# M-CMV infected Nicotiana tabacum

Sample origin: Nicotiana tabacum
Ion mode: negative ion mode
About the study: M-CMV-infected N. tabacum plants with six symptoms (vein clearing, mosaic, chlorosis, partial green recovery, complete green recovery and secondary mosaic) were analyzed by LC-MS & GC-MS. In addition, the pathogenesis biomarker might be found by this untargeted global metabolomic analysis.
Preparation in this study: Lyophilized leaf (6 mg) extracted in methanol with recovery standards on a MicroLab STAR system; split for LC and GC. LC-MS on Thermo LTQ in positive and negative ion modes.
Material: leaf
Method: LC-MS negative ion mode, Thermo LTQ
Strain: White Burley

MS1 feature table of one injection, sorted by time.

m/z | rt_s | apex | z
548.0 | 40 | 2.2e3 | -
369.0 | 40 | 2.1e3 | -
680.9 | 40 | 2.0e3 | -
694.9 | 40 | 2.0e3 | -
610.9 | 40 | 2.0e3 | -
775.5 | 40 | 1.9e3 | -
849.9 | 40 | 1.8e3 | -
884.8 | 40 | 1.8e3 | -
716.5 | 40 | 1.7e3 | -
633.9 | 40 | 1.6e3 | -
83.0 | 41 | 4.8e3 | -
658.0 | 41 | 4.7e3 | -
88.2 | 41 | 4.5e3 | -
629.0 | 41 | 4.1e3 | 1
379.2 | 41 | 4.0e3 | -
510.0 | 41 | 4.0e3 | -
116.2 | 41 | 3.9e3 | -
348.0 | 41 | 3.3e3 | -
432.2 | 41 | 3.1e3 | -
442.0 | 41 | 3.1e3 | -
612.1 | 41 | 2.7e3 | -
336.1 | 41 | 2.6e3 | -
471.1 | 41 | 2.6e3 | -
864.9 | 41 | 2.6e3 | -
875.4 | 41 | 2.5e3 | -
590.2 | 41 | 2.4e3 | -
402.2 | 41 | 2.4e3 | -
559.0 | 41 | 2.3e3 | -
528.1 | 41 | 2.3e3 | -
393.9 | 41 | 2.2e3 | -
408.0 | 41 | 2.2e3 | -
628.0 | 41 | 2.2e3 | -
427.0 | 41 | 2.1e3 | -
272.1 | 41 | 2.0e3 | -
481.0 | 41 | 2.0e3 | -
202.0 | 41 | 1.9e3 | -
327.1 | 41 | 1.9e3 | -
568.0 | 41 | 1.8e3 | -
427.9 | 41 | 1.7e3 | -
811.2 | 41 | 1.7e3 | -
821.0 | 41 | 1.5e3 | -
562.1 | 41 | 1.4e3 | -
984.2 | 41 | 1.4e3 | -
571.0 | 41 | 1.3e3 | -
613.2 | 41 | 4.5e3 | -
434.1 | 41 | 4.2e3 | -
426.0 | 41 | 4.1e3 | -
113.1 | 41 | 3.3e3 | -
435.0 | 41 | 2.9e3 | -
107.1 | 41 | 2.9e3 | -
512.9 | 41 | 2.7e3 | -
620.1 | 41 | 2.6e3 | -
182.1 | 41 | 2.4e3 | -
326.0 | 41 | 2.1e3 | -
622.1 | 41 | 1.9e3 | -
281.1 | 41 | 1.9e3 | -
170.2 | 41 | 1.8e3 | -
710.0 | 41 | 1.6e3 | -
593.0 | 41 | 1.5e3 | -
743.1 | 41 | 1.5e3 | -
532.0 | 41 | 1.5e3 | -
597.1 | 42 | 3.5e3 | -
591.2 | 42 | 3.5e3 | -
598.0 | 42 | 2.9e3 | 1
514.0 | 42 | 2.8e3 | -
329.0 | 42 | 2.5e3 | -
498.2 | 42 | 2.4e3 | -
469.2 | 42 | 2.1e3 | -
507.0 | 42 | 1.6e3 | -
608.3 | 42 | 1.4e3 | -
321.1 | 42 | 3.7e3 | -
397.0 | 42 | 3.6e3 | -
228.1 | 42 | 3.4e3 | -
491.1 | 42 | 3.0e3 | -
311.1 | 42 | 2.9e3 | -
389.0 | 42 | 2.8e3 | -
381.9 | 42 | 2.3e3 | -
574.2 | 42 | 2.3e3 | -
308.0 | 42 | 2.3e3 | -
576.0 | 42 | 2.1e3 | -
546.9 | 42 | 1.7e3 | -
516.0 | 42 | 1.0e3 | -
150.1 | 43 | 2.8e3 | -
544.0 | 43 | 1.8e3 | -
504.1 | 43 | 1.8e3 | -
419.0 | 43 | 1.6e3 | -
525.1 | 43 | 1.4e3 | -
656.1 | 43 | 1.3e3 | -
607.1 | 43 | 1.3e3 | -
465.1 | 43 | 1.3e3 | -
466.0 | 43 | 1.2e3 | -
626.1 | 43 | 1.2e3 | -
563.9 | 43 | 1.1e3 | -
128.1 | 43 | 4.8e3 | -
337.1 | 43 | 4.6e3 | -
139.1 | 43 | 2.1e3 | -
344.9 | 43 | 1.6e3 | -
482.0 | 43 | 1.5e3 | -
541.9 | 43 | 8.2e2 | -
733.6 | 43 | 7.9e2 | -
207.2 | 43 | 4.4e3 | -
153.1 | 43 | 2.8e3 | -
421.8 | 43 | 2.7e3 | -
605.2 | 43 | 2.3e3 | -
152.2 | 43 | 2.2e3 | -
235.0 | 43 | 2.0e3 | -
487.0 | 43 | 1.8e3 | -
419.8 | 43 | 1.7e3 | -
340.0 | 43 | 1.5e3 | -
463.0 | 43 | 1.4e3 | -
502.0 | 43 | 1.4e3 | -
523.9 | 43 | 1.2e3 | -
558.0 | 43 | 1.2e3 | -
578.1 | 43 | 1.1e3 | -
358.0 | 43 | 1.1e3 | -
452.1 | 43 | 1.1e3 | -
627.1 | 43 | 1.1e3 | -
726.1 | 43 | 1.0e3 | -
80.3 | 43 | 9.7e2 | -
206.1 | 43 | 9.3e2 | -
540.1 | 43 | 9.3e2 | -
281.9 | 43 | 8.6e2 | -
436.7 | 44 | 2.3e3 | -
401.3 | 44 | 1.8e3 | -
318.6 | 44 | 1.7e3 | -
392.0 | 44 | 1.5e3 | -
484.0 | 44 | 1.2e3 | -
360.8 | 44 | 4.2e3 | -
256.9 | 44 | 3.3e3 | -
357.0 | 44 | 2.4e3 | -
290.1 | 44 | 2.1e3 | -
353.1 | 44 | 2.1e3 | -
398.6 | 44 | 2.0e3 | -
172.2 | 44 | 1.8e3 | -
273.1 | 44 | 1.7e3 | -
407.1 | 44 | 1.5e3 | -
156.4 | 44 | 1.5e3 | -
554.9 | 44 | 1.3e3 | -
338.8 | 44 | 1.3e3 | -
314.1 | 44 | 1.0e3 | -
619.4 | 44 | 1.0e3 | -
556.0 | 44 | 9.2e2 | -
567.4 | 44 | 8.8e2 | -
574.0 | 44 | 7.8e2 | -
635.4 | 44 | 7.6e2 | -
664.3 | 44 | 6.2e2 | -
669.4 | 44 | 6.0e2 | -
461.1 | 45 | 4.7e3 | -
256.3 | 45 | 4.4e3 | -
552.9 | 45 | 3.1e3 | -
297.0 | 45 | 2.5e3 | -
473.1 | 45 | 2.2e3 | 1
575.0 | 45 | 2.2e3 | -
499.0 | 45 | 2.1e3 | -
451.0 | 45 | 2.0e3 | -
494.0 | 45 | 1.8e3 | -
459.1 | 45 | 1.6e3 | -
676.9 | 45 | 1.2e3 | -
394.2 | 45 | 1.2e3 | -
691.7 | 45 | 9.7e2 | -
618.1 | 45 | 9.6e2 | -
472.2 | 45 | 9.3e2 | -
328.1 | 45 | 8.1e2 | -
717.1 | 45 | 7.7e2 | -
641.8 | 45 | 7.0e2 | -
110.3 | 45 | 7.0e2 | -
177.0 | 45 | 3.6e3 | -
291.1 | 45 | 3.6e3 | -
492.9 | 45 | 3.3e3 | -
537.0 | 45 | 2.4e3 | 1
535.0 | 45 | 2.1e3 | -
241.1 | 45 | 2.0e3 | -
615.1 | 45 | 1.6e3 | 1
440.2 | 45 | 1.4e3 | -
700.1 | 45 | 1.2e3 | -
470.9 | 45 | 1.2e3 | -
352.2 | 45 | 1.2e3 | -
428.9 | 45 | 1.1e3 | -
390.2 | 45 | 9.5e2 | -
676.1 | 45 | 7.8e2 | -
680.6 | 45 | 7.1e2 | -
600.5 | 45 | 7.1e2 | -
316.1 | 46 | 4.6e3 | -
275.0 | 46 | 4.3e3 | -
334.9 | 46 | 4.3e3 | 1
492.1 | 46 | 1.6e3 | -
494.9 | 46 | 1.4e3 | -
296.1 | 46 | 1.4e3 | -
313.1 | 46 | 1.2e3 | -
159.1 | 46 | 3.9e3 | -
240.1 | 46 | 2.6e3 | -
374.8 | 46 | 2.1e3 | -
295.0 | 46 | 1.5e3 | -
311.4 | 46 | 1.0e3 | -
376.1 | 46 | 9.7e2 | -
196.1 | 46 | 7.3e2 | -
219.9 | 47 | 2.9e3 | -
400.0 | 47 | 1.0e3 | -
90.3 | 47 | 4.0e3 | -
362.2 | 47 | 2.4e3 | -
86.2 | 47 | 2.2e3 | -
305.9 | 47 | 7.6e2 | -
522.3 | 47 | 7.4e2 | -
351.2 | 47 | 6.6e2 | -
544.1 | 47 | 5.6e2 | -
302.9 | 48 | 1.3e3 | -
258.1 | 48 | 1.1e3 | -
579.9 | 48 | 6.9e2 | -
218.1 | 48 | 1.5e3 | -
173.1 | 49 | 4.9e3 | -
205.1 | 49 | 2.6e3 | -
529.6 | 49 | 1.3e3 | -
516.8 | 49 | 1.3e3 | -
530.3 | 49 | 1.2e3 | -
521.0 | 49 | 1.1e3 | -
559.1 | 49 | 1.1e3 | -
545.2 | 49 | 1.0e3 | -
541.0 | 49 | 9.0e2 | -
542.2 | 49 | 8.2e2 | -
697.2 | 49 | 5.3e2 | -
440.8 | 49 | 4.9e3 | -
759.1 | 49 | 3.6e3 | 1
421.0 | 49 | 3.6e3 | -
419.0 | 49 | 3.5e3 | -
401.1 | 49 | 2.3e3 | -
477.0 | 49 | 2.1e3 | -
782.3 | 49 | 1.5e3 | -
686.2 | 49 | 1.4e3 | -
789.2 | 49 | 1.4e3 | -
501.0 | 49 | 1.1e3 | -
804.9 | 49 | 1.1e3 | -
528.1 | 49 | 1.1e3 | -
463.7 | 49 | 1.1e3 | -
561.3 | 49 | 1.0e3 | -
747.2 | 49 | 9.9e2 | -
553.9 | 49 | 9.6e2 | -
523.2 | 49 | 8.6e2 | -
634.0 | 49 | 8.6e2 | 1
626.0 | 49 | 6.0e2 | -
763.0 | 49 | 5.8e2 | -
672.6 | 49 | 5.8e2 | -
725.3 | 49 | 5.6e2 | -
582.5 | 49 | 5.1e2 | -
377.1 | 50 | 5.0e3 | -
478.8 | 50 | 2.9e3 | -
727.2 | 50 | 2.3e3 | -
409.0 | 50 | 2.2e3 | -
439.2 | 50 | 2.2e3 | -
480.8 | 50 | 1.9e3 | -
728.2 | 50 | 1.9e3 | -
420.1 | 50 | 1.7e3 | -
767.0 | 50 | 1.4e3 | 1
788.9 | 50 | 1.3e3 | -
562.1 | 50 | 1.1e3 | -
502.1 | 50 | 9.5e2 | -
496.8 | 50 | 9.4e2 | -
781.2 | 50 | 8.4e2 | -
752.0 | 50 | 8.2e2 | -
483.4 | 50 | 7.5e2 | -
755.3 | 50 | 7.5e2 | -
757.1 | 50 | 6.5e2 | -
497.7 | 50 | 6.2e2 | -
804.2 | 50 | 5.6e2 | -
824.2 | 50 | 5.6e2 | -
130.0 | 50 | 3.8e3 | -
265.2 | 50 | 1.1e3 | -
522.0 | 50 | 7.1e2 | -
234.1 | 51 | 2.8e3 | -
251.9 | 51 | 6.8e2 | -
317.8 | 51 | 5.8e2 | -
402.8 | 51 | 5.6e2 | -
392.1 | 51 | 5.2e2 | -
236.2 | 52 | 1.8e3 | -
80.4 | 52 | 8.1e2 | -
311.0 | 53 | 3.6e3 | -
258.8 | 53 | 1.1e3 | -
333.0 | 53 | 9.2e2 | -
332.2 | 53 | 6.0e2 | -
349.0 | 53 | 5.2e2 | -
360.3 | 53 | 5.1e2 | -
309.2 | 53 | 3.7e3 | -
310.3 | 53 | 1.5e3 | -
296.2 | 53 | 5.1e2 | -
260.0 | 54 | 4.1e3 | -
304.0 | 54 | 2.2e3 | -
282.7 | 54 | 1.0e3 | -
265.0 | 54 | 4.9e3 | -
215.1 | 54 | 2.3e3 | -
176.2 | 54 | 1.3e3 | -
303.3 | 54 | 6.8e2 | -
237.9 | 55 | 6.4e2 | -
200.2 | 55 | 1.1e3 | -
336.2 | 55 | 7.2e2 | -
307.2 | 56 | 1.6e3 | -
503.3 | 56 | 9.1e2 | -
351.2 | 56 | 7.3e2 | -
292.4 | 56 | 5.1e2 | -
234.1 | 57 | 1.4e3 | -
350.2 | 57 | 7.8e2 | -
382.2 | 58 | 1.2e3 | -
536.3 | 58 | 7.9e2 | 1
317.4 | 59 | 5.3e2 | -
242.1 | 59 | 2.0e3 | -
222.1 | 60 | 2.1e3 | -
278.4 | 60 | 1.1e3 | -
190.2 | 60 | 7.3e2 | -
266.7 | 60 | 6.3e2 | -
323.0 | 60 | 5.4e2 | -
327.1 | 61 | 3.1e3 | 1
197.0 | 61 | 2.2e3 | -
395.2 | 61 | 2.0e3 | 1
503.2 | 61 | 1.3e3 | 1
243.0 | 61 | 2.2e3 | -
393.2 | 62 | 1.7e3 | -
305.1 | 62 | 1.3e3 | 1
320.1 | 62 | 1.0e3 | 1
392.2 | 62 | 7.2e2 | -
278.7 | 62 | 8.9e2 | -
249.1 | 64 | 1.9e3 | -
222.1 | 64 | 1.8e3 | -
204.1 | 64 | 9.9e2 | -
402.1 | 64 | 8.8e2 | -
271.0 | 64 | 6.6e2 | -
459.1 | 64 | 5.2e2 | -
312.7 | 64 | 3.6e3 | 1
196.8 | 64 | 3.5e3 | -
302.8 | 64 | 3.2e3 | 1
417.1 | 64 | 2.2e3 | 1
477.3 | 64 | 2.2e3 | 1
359.2 | 64 | 2.0e3 | 1
235.0 | 64 | 1.8e3 | -
493.2 | 64 | 1.7e3 | 1
401.1 | 64 | 1.7e3 | -
551.3 | 64 | 1.6e3 | 1
338.2 | 64 | 1.4e3 | 1
403.1 | 64 | 1.2e3 | -
326.6 | 64 | 1.0e3 | -
685.3 | 64 | 9.5e2 | 1
312.1 | 64 | 9.2e2 | -
358.2 | 64 | 9.1e2 | -
479.2 | 64 | 8.6e2 | -
535.3 | 64 | 8.6e2 | 1
331.1 | 64 | 8.5e2 | -
295.0 | 64 | 7.2e2 | -
669.2 | 64 | 6.5e2 | 1
361.2 | 64 | 6.4e2 | -
631.1 | 64 | 5.9e2 | -
671.4 | 64 | 5.9e2 | 1
245.1 | 65 | 2.9e3 | -
405.1 | 65 | 2.8e3 | -
308.1 | 65 | 1.9e3 | -
303.2 | 65 | 1.6e3 | -
397.1 | 65 | 1.5e3 | -
267.0 | 65 | 1.5e3 | -
404.2 | 65 | 1.3e3 | -
206.0 | 65 | 9.5e2 | -
302.4 | 65 | 7.8e2 | -
291.0 | 65 | 6.9e2 | -
285.1 | 65 | 6.2e2 | -
371.3 | 65 | 5.9e2 | -
148.1 | 65 | 4.0e3 | -
202.0 | 65 | 3.1e3 | -
268.1 | 65 | 1.0e3 | -
160.3 | 66 | 9.3e2 | -
419.2 | 66 | 5.7e2 | -
373.2 | 66 | 2.1e3 | 1
437.2 | 66 | 9.8e2 | 1
342.1 | 66 | 6.6e2 | -
178.4 | 67 | 2.9e3 | -
247.0 | 67 | 2.5e3 | -
297.1 | 67 | 1.2e3 | -
246.3 | 67 | 7.0e2 | -
252.4 | 67 | 6.1e2 | -
503.2 | 68 | 1.9e3 | 1
259.1 | 68 | 1.0e3 | -
257.1 | 69 | 1.1e3 | -
932.0 | 69 | 5.1e2 | -
325.1 | 69 | 7.6e2 | -
313.1 | 70 | 2.1e3 | -
267.0 | 70 | 1.9e3 | -
269.1 | 70 | 1.2e3 | -
303.1 | 70 | 9.5e2 | -
234.1 | 70 | 7.9e2 | -
216.1 | 70 | 7.9e2 | -
470.3 | 70 | 7.8e2 | 1
359.1 | 70 | 6.6e2 | -
172.1 | 70 | 3.2e3 | -
278.7 | 70 | 2.7e3 | -
173.1 | 70 | 2.2e3 | -
281.1 | 70 | 2.2e3 | -
188.1 | 70 | 2.2e3 | -
494.9 | 70 | 1.8e3 | 1
465.9 | 70 | 1.5e3 | -
235.1 | 70 | 1.5e3 | -
437.1 | 70 | 1.3e3 | -
280.1 | 70 | 8.4e2 | -
317.3 | 70 | 7.6e2 | -
445.1 | 70 | 6.9e2 | 1
260.9 | 70 | 5.7e2 | -
302.0 | 71 | 1.5e3 | -
